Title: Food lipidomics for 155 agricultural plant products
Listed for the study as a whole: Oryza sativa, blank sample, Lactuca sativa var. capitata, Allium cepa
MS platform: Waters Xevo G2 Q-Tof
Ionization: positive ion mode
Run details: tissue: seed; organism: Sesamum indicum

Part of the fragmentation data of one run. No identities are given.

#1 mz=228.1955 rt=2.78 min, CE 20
109.1045   100% / 170.0888   62% / 195.0803   47% / 117.0701   45% / 175.1442   45% / 175.1548   45% / 147.1172   38%

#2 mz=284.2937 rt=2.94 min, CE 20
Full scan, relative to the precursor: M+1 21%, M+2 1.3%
284.2916   100% / 116.1112   95% / 102.0917   39% / 190.1713   25% / 138.9589   25% / 101.9200   15% / 116.1552   12% / 157.1089   12% / 109.1049   11% / 140.8635   8% / 115.0753   7%

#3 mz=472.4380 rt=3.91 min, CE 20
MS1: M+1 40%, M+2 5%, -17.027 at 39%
419.3824   100% / 437.3972   59% / 135.1254   41% / 123.1168   37% / 111.1222   31% / 391.3954   30% / 149.1360   30% / 121.1028   28% / 169.1554   24% / 438.4049   24% / 401.3777   24% / 437.4121   20% / 107.0874   18% / 163.1498   15%

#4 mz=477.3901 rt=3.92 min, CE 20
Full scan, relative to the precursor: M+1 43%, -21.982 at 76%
149.0247   100% / 285.0583   91% / 365.0947   57% / 313.2766   55% / 299.1499   51% / 185.0790   43% / 329.8338   40%

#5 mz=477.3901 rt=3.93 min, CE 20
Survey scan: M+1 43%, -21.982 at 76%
149.0311   100% / 149.0223   99% / 142.0934   28% / 137.1405   26% / 301.1733   22%

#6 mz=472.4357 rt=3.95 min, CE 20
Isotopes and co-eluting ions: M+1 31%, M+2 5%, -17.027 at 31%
419.3836   100% / 111.0942   35% / 251.2288   28% / 402.3707   23% / 109.1035   19% / 121.1003   19% / 123.1140   18% / 110.1075   16% / 149.1297   15% / 127.1179   15% / 419.4130   14% / 207.2140   14% / 401.3748   13% / 129.0902   12%

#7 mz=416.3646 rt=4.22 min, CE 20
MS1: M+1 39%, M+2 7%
151.0777   100% / 152.0772   13% / 191.1045   9% / 191.1125   8% / 150.0745   7% / 150.0652   6% / 164.0896   5% / 107.0515   5% / 123.0789   3% / 152.0901   3% / 149.0233   3% / 123.0646   3% / 165.0815   2% / 151.0508   2%

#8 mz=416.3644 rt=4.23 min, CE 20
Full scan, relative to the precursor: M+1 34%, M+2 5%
151.0771   100% / 152.0840   21% / 150.0685   15% / 191.1070   15% / 121.0630   7% / 122.0757   5% / 177.0926   5% / 123.0847   5% / 149.0263   4% / 164.0845   3% / 176.0794   3% / 135.0835   3% / 130.0774   2% / 123.0442   2%

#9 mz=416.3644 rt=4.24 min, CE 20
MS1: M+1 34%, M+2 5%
151.0776   100% / 152.0801   22% / 191.1072   15% / 150.0692   15% / 149.0232   9% / 171.1069   8% / 152.0735   8% / 123.0841   5% / 177.0896   4% / 111.0455   3% / 135.0843   3% / 107.0564   2% / 151.1855   2% / 124.0877   2%

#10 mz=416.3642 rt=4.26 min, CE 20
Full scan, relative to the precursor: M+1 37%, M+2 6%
151.0773   100% / 416.3596   33% / 152.0824   23% / 150.0689   20% / 191.1095   14% / 191.0950   14% / 177.0917   9% / 149.0249   8% / 122.0734   4% / 164.0875   4% / 123.0782   3% / 164.0765   3% / 192.1099   3% / 123.0888   2%

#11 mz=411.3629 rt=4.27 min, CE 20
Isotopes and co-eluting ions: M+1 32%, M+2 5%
109.0669   100% / 151.0752   35% / 109.0571   24% / 177.0940   8% / 191.1124   8% / 214.1242   8% / 220.1658   8% / 121.0983   6% / 327.2704   6% / 299.2380   6% / 108.0578   5% / 129.0584   5% / 152.1543   5% / 124.9976   4%

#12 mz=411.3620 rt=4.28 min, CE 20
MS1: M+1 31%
109.0625   100% / 219.1830   18% / 233.1934   15% / 151.0752   15% / 233.2704   7% / 177.1053   6% / 128.0642   5% / 110.0665   5% / 231.1664   4% / 125.1277   4% / 110.0592   4% / 123.0873   4% / 205.1243   4% / 109.0901   3%
